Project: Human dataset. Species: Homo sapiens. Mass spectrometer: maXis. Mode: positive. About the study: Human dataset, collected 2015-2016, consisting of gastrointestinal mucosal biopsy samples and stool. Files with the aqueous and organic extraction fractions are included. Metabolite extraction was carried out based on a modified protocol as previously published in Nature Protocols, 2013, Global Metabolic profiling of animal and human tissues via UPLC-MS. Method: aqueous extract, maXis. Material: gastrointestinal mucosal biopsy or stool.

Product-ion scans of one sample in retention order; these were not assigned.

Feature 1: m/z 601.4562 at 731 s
M/Z|int
124.0754|2
173.0378|2
184.0620|2
221.1112|2
235.8956|2
289.1545|3
315.7136|2
322.2421|2
347.2516|2
469.4840|2
479.3857|2
557.9954|4
598.5616|2
601.4561|100

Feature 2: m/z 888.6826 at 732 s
M/Z|int
113.1290|37
117.0901|27
129.0892|26
169.1912|76
170.1997|37
175.1285|40
177.1087|92
213.2208|100
257.2439|62
268.1414|26
285.2766|30
291.2098|29
301.2688|53
888.6810|67

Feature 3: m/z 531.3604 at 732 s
M/Z|int
142.9810|7
177.1063|9
183.1032|6
213.1012|7
251.0433|7
263.0459|6
289.1597|10
295.1852|7
333.1811|14
377.2075|6
385.2373|6
389.2530|8
423.1325|9
531.3602|100

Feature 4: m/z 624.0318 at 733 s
M/Z|int
393.9693|3
413.9756|2
455.9874|3
475.9925|3
477.9884|5
540.0049|13
558.0135|4
622.0288|100

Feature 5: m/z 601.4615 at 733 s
M/Z|int
149.0424|4
162.9063|3
188.0990|4
289.1612|3
346.9708|4
377.2105|4
400.9809|4
401.9735|5
402.9819|4
413.2988|3
418.9962|3
468.9771|3
531.3799|3
601.4611|100

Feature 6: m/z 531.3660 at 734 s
M/Z|int
109.0742|6
174.0691|8
273.1642|6
285.0086|6
310.0180|6
332.9489|6
333.1878|16
377.2139|7
385.2599|6
417.7275|6
421.7429|6
488.1615|7
529.3953|8
531.3666|100

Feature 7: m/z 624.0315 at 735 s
M/Z|int
393.9699|3
455.9852|3
475.9911|3
477.9881|6
540.0046|11
558.0146|4
622.0284|100
624.0317|3

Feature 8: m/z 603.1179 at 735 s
M/Z|int
126.1357|5
165.0929|5
177.1205|4
199.0074|4
242.0686|4
333.1965|5
333.2645|5
377.2175|6
452.6733|6
486.9765|4
597.5529|5
601.0662|5
601.4638|100
603.1210|47

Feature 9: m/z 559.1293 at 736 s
M/Z|int
115.9598|9
177.1166|8
190.1408|10
225.0416|8
251.9084|8
264.3175|9
265.1875|8
307.9182|9
356.0713|10
432.6919|9
448.7277|10
494.0024|8
557.4367|100
559.1310|31

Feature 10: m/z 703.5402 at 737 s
M/Z|int
133.0590|2
184.0181|2
184.0758|2
269.1799|1
304.2534|2
339.1907|2
341.1974|2
346.1537|1
407.9473|1
416.7384|2
468.4284|1
507.1956|1
701.1292|2
703.5397|100

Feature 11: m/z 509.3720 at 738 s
M/Z|int
162.9172|9
177.1311|9
289.1712|14
325.0039|9
327.2456|9
333.2040|13
345.1970|10
349.0486|9
377.2295|8
389.3320|11
413.3502|10
464.5278|9
505.3630|10
509.3715|100

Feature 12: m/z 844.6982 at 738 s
M/Z|int
97.1067|27
117.0927|22
127.1520|22
133.0909|26
169.1983|45
170.2052|23
175.1374|33
177.1203|25
184.0879|19
257.2575|100
285.2857|29
404.3630|26
461.3970|19
844.7045|19

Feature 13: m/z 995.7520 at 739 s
M/Z|int
133.0911|3
169.1978|5
185.9038|2
258.2656|3
283.1795|2
355.2706|3
411.2795|3
518.4471|2
548.6424|3
621.0025|2
721.5185|3
737.9334|3
928.0046|2
995.7548|100

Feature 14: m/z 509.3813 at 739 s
M/Z|int
102.0791|9
144.0821|8
162.1442|8
173.1142|7
240.2350|9
248.9048|7
289.1743|8
303.1529|9
328.0189|7
347.2253|9
377.2335|7
487.3437|9
505.3668|7
509.3800|100

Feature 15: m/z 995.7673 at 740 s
M/Z|int
117.0944|4
147.1367|4
177.1201|3
204.0973|3
217.2113|3
233.1889|3
235.0167|3
257.2593|4
258.2668|4
286.2898|3
302.2883|4
761.9996|3
907.9993|3
995.7716|100

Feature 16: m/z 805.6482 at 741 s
M/Z|int
145.1270|2
184.0833|3
206.1494|2
302.3055|2
316.1186|2
320.8723|2
329.2618|2
346.1559|2
385.2893|2
459.1617|3
479.3168|2
596.1139|2
682.4778|2
805.6485|100

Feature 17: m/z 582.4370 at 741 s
M/Z|int
109.0810|6
149.0275|5
257.2749|5
284.8284|5
333.2142|6
340.1977|5
340.2234|6
387.2545|6
400.3413|6
456.0125|7
482.1847|7
550.3623|6
558.0562|6
582.4393|100

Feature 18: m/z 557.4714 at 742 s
M/Z|int
66.0752|5
111.1230|4
112.0533|4
133.0960|7
158.9948|5
168.0510|5
207.1524|5
235.2632|4
249.2370|5
264.9808|4
308.2444|4
340.0364|4
364.7428|4
557.4713|100

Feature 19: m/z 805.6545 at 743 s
M/Z|int
169.2061|3
184.0838|2
213.1244|2
331.8957|1
348.8820|1
351.2698|1
438.1809|1
528.7076|1
560.3818|1
633.4343|2
723.5571|1
785.6802|1
794.6541|2
805.6528|100

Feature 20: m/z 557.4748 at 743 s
M/Z|int
111.1197|3
133.0963|5
133.1146|4
201.9061|3
222.0436|3
228.9207|3
301.2337|3
306.1110|3
330.2753|3
331.1942|3
333.2120|8
479.3290|3
505.3715|3
557.4756|100

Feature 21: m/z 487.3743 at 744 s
M/Z|int
109.1109|13
168.9683|11
177.1210|14
189.0865|12
207.0480|14
248.9188|11
278.9201|12
309.9276|13
321.8831|11
341.2496|12
366.7049|12
420.7360|20
485.3580|19
487.3781|100

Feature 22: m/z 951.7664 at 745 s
M/Z|int
97.1086|3
170.2067|3
184.9043|3
251.1331|2
270.8344|2
286.8252|2
549.7823|2
628.5498|2
669.7662|2
774.7192|2
781.7341|3
902.7939|2
936.5936|2
951.7646|100

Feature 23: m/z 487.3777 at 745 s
M/Z|int
102.0751|11
135.1159|10
175.0751|11
184.1213|10
195.2296|11
245.0995|10
261.0899|11
323.2454|11
326.9837|11
364.7212|12
391.4016|10
420.2658|11
447.3104|12
487.3801|100

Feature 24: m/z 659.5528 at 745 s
M/Z|int
136.0733|5
215.2057|3
234.1305|4
237.1302|4
351.2794|4
373.3628|4
490.1375|3
495.1939|3
496.7079|4
543.5034|3
575.9119|4
616.2156|3
655.9963|7
659.5546|100

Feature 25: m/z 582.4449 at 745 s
M/Z|int
133.0951|19
199.8900|12
228.2909|11
272.1248|11
313.2279|11
344.2142|11
375.2250|13
405.9756|10
427.7810|11
456.0244|15
515.4170|10
558.0573|18
579.3996|13
582.4474|100

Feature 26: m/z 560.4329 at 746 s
M/Z|int
117.0850|5
133.1074|5
144.0898|6
156.1632|6
199.0571|5
254.9478|7
289.1828|8
333.2140|8
373.7603|6
377.2464|7
557.4839|34
557.5447|6
558.4863|35
560.4316|100

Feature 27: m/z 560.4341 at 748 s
M/Z|int
132.1112|5
177.1259|5
222.1738|6
259.2223|5
262.1461|6
289.1862|8
290.1907|9
328.2018|5
333.2190|13
423.1389|9
539.1085|6
557.4847|36
558.4822|21
560.4338|100

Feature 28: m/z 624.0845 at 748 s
M/Z|int
331.9801|2
394.0019|3
416.0048|3
456.0228|3
476.0303|3
478.0283|4
540.0487|12
558.0600|5
622.0798|100
624.0844|3

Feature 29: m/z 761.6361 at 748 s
M/Z|int
125.0121|3
179.9546|4
184.0882|100
185.0951|6
235.1734|3
252.2511|3
324.9541|3
430.2087|3
453.1632|3
500.3949|3
607.3310|3
638.0835|3
758.4386|3
761.6338|89

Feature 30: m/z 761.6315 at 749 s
M/Z|int
146.1006|3
158.9797|2
184.0866|100
185.0915|7
189.0086|3
307.2829|3
310.3324|3
329.0361|3
442.7021|2
490.3492|2
504.3799|3
672.5632|3
689.6934|3
761.6315|99

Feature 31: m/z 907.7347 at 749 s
M/Z|int
111.0869|2
158.9780|3
222.1577|2
257.2611|2
297.9500|2
321.2723|2
322.8205|2
585.9305|3
616.4490|2
778.7530|2
793.3658|2
823.9232|2
880.7482|2
907.7360|100

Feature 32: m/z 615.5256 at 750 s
M/Z|int
165.1030|7
185.0261|8
190.1307|7
296.8564|7
336.1960|7
339.2646|7
339.2976|8
377.2387|9
446.8020|7
464.9796|7
466.7043|7
558.0875|7
613.3978|8
615.5257|100

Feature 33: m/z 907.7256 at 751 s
M/Z|int
166.9273|2
219.1816|2
221.0898|2
238.1601|2
285.8299|2
303.9710|2
329.3287|2
416.7357|2
500.7111|2
589.7747|2
688.2558|2
841.1143|2
888.7024|2
907.7242|100

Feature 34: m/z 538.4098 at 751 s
M/Z|int
117.0961|10
168.0747|8
240.9815|8
257.0207|8
282.9724|10
334.9832|9
345.2166|11
377.2404|8
415.2680|8
433.2653|8
515.5289|8
535.3550|10
536.3536|10
538.4103|100

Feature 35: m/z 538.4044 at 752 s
M/Z|int
113.1408|6
254.9443|7
268.9704|6
275.9460|6
289.1751|7
303.0086|6
345.2129|6
424.7309|9
427.3403|6
433.2576|6
441.2338|6
497.3015|7
506.3549|6
538.4034|100

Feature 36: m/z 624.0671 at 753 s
M/Z|int
331.9706|3
393.9920|4
413.9988|2
415.9921|2
456.0109|3
476.0179|3
478.0141|7
540.0347|14
558.0447|5
622.0626|100
624.0663|3

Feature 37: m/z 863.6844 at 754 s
M/Z|int
245.0804|4
264.3078|4
284.8322|4
308.1077|4
329.3082|5
379.9301|4
387.2297|4
446.7265|4
447.7354|4
513.6672|4
578.5518|4
675.6514|4
763.4032|5
863.6839|100

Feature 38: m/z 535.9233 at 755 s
M/Z|int
133.0874|100
166.1012|86
174.0147|66
177.1164|65
221.9146|68
254.9320|68
264.2834|77
314.1665|88
375.2448|70
377.2357|90
389.2646|65
415.7393|65
492.2566|71
512.4515|80

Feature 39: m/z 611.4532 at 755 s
M/Z|int
117.0985|12
149.1031|10
174.0881|11
176.9983|9
251.2524|10
289.1653|9
329.2595|9
377.2306|13
427.3132|10
505.7776|11
538.3934|10
594.1274|9
608.4332|10
611.4510|100

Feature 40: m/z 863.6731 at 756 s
M/Z|int
117.0909|3
140.1573|2
175.1372|2
256.2593|2
273.9477|2
279.0113|3
293.0799|2
345.3237|3
349.2912|3
530.7459|2
563.0692|2
635.4681|3
638.5485|2
863.6752|100

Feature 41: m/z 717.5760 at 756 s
M/Z|int
104.1103|6
184.0789|17
227.8803|5
264.2831|7
306.0670|5
318.3064|5
318.8634|5
421.9311|6
479.0317|5
480.2333|6
506.5196|5
575.5237|5
714.5007|6
717.5732|100

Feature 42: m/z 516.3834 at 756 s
M/Z|int
133.0934|11
136.1110|9
215.1308|8
238.9707|9
257.9039|9
301.1763|14
342.7870|10
358.9983|8
372.4241|8
387.2182|13
419.2242|9
424.7490|9
513.4573|10
516.3823|100

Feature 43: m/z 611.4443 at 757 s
M/Z|int
97.1089|12
117.0931|11
125.1402|11
174.0419|11
280.9904|13
298.0934|11
333.2025|12
335.0946|12
368.8766|11
377.2285|12
385.2610|12
425.4047|11
540.6050|13
611.4484|100

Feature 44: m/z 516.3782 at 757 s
M/Z|int
95.0526|11
166.0906|9
188.9919|12
209.9102|12
245.1415|10
303.1504|10
333.1918|13
338.9308|11
422.3238|10
455.1863|10
479.9986|11
505.3507|15
514.4333|12
516.3777|100

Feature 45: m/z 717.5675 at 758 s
M/Z|int
174.1402|6
184.0786|14
264.2774|11
307.8302|4
338.1518|5
345.8641|4
366.1375|4
421.2175|5
471.7554|4
526.9338|4
565.4019|4
568.6584|4
707.5303|5
717.5671|100

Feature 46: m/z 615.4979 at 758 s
M/Z|int
155.1461|6
189.0137|6
247.2093|4
264.2451|5
290.9782|5
299.0685|5
337.0196|5
339.2618|7
348.2749|4
390.0169|4
472.1484|5
558.0759|5
611.9449|4
615.4943|100

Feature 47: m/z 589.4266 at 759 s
M/Z|int
117.0957|14
228.9481|8
231.8991|9
243.8579|8
245.8860|8
270.0085|8
331.2389|11
333.2099|14
363.1883|9
365.2748|11
367.1501|9
381.1490|10
504.3082|10
589.4243|100

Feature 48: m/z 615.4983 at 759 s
M/Z|int
132.1253|7
147.0687|8
149.0521|6
173.1396|6
184.0808|6
189.0165|6
299.0667|6
300.0720|7
326.3406|7
339.2597|19
410.1982|6
469.6596|6
503.7102|6
615.4990|100

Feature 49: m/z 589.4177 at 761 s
M/Z|int
193.1461|9
232.1529|9
252.8853|9
285.0267|9
293.0118|8
333.1875|11
351.2585|9
369.2422|9
385.2599|9
400.2923|9
563.4060|8
587.4216|13
587.4648|10
589.4164|100

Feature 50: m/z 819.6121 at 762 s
M/Z|int
85.0010|5
97.0993|5
184.0735|8
187.0780|4
195.1011|4
278.9473|4
342.7700|4
347.6931|5
464.7127|5
465.1799|4
538.7600|4
635.0325|5
746.5501|5
819.6138|100

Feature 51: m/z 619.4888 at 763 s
M/Z|int
269.9353|9
331.9521|13
351.9606|10
393.9686|23
413.9767|15
415.9718|18
416.9612|6
455.9858|20
475.9933|24
477.9883|41
540.0049|100
541.0060|10
558.0148|37
619.4901|8

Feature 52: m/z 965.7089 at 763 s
M/Z|int
162.9064|4
196.0991|4
257.2446|3
373.9187|3
400.0474|4
403.3341|4
404.9405|3
509.1965|4
583.2427|4
629.0308|4
796.4269|3
960.3665|3
963.1713|3
965.7092|100

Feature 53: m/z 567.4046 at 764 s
M/Z|int
118.0902|6
133.0885|7
151.1486|6
200.1389|5
284.8078|7
296.1873|5
300.0037|5
300.9995|6
301.2996|7
333.1929|9
340.1921|7
357.2097|6
399.2776|6
567.4039|100

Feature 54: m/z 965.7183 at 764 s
M/Z|int
147.9762|4
190.9062|4
247.1174|4
286.8342|4
404.3619|4
434.8464|4
461.3141|4
591.5751|4
723.3989|4
741.2954|5
849.0160|4
931.5719|4
961.2908|4
965.7199|100

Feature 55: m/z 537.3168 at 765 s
M/Z|int
122.8902|17
157.0905|16
202.9864|16
255.9759|17
264.2813|30
278.9476|16
291.9334|17
333.0260|25
333.1836|16
395.0785|25
445.2911|15
446.2655|16
535.3266|20
537.3182|100

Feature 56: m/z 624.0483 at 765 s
M/Z|int
393.9802|4
413.9870|2
415.9811|2
455.9983|3
476.0047|4
478.0002|6
540.0189|14
558.0295|5
622.0450|100
624.0474|3

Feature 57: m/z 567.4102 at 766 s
M/Z|int
224.1211|11
228.1773|12
262.9786|10
264.8580|10
276.9859|10
289.1729|11
296.9579|10
327.2336|15
367.0643|10
423.2740|11
440.1364|10
538.9585|12
563.3824|11
567.4121|100

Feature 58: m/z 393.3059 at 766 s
M/Z|int
116.9876|12
140.0073|9
145.0183|8
149.0272|100
150.0291|8
155.0043|6
156.9834|6
159.0012|6
173.0152|7
189.0094|7
264.2792|8
331.1864|7
363.1825|6
393.3038|6

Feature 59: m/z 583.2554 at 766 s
M/Z|int
142.1700|6
204.9751|6
232.0886|5
251.1868|6
255.2387|6
259.7329|6
301.1448|6
320.8857|6
353.9832|6
443.1692|6
455.1458|6
541.3701|5
558.0253|11
583.2543|100

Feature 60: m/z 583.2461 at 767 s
M/Z|int
95.0508|5
107.0692|5
133.0903|7
159.0273|6
202.1292|5
229.9917|5
254.1188|6
257.2495|6
272.9413|5
347.9496|5
469.3882|6
485.7818|5
580.3561|6
583.2443|100
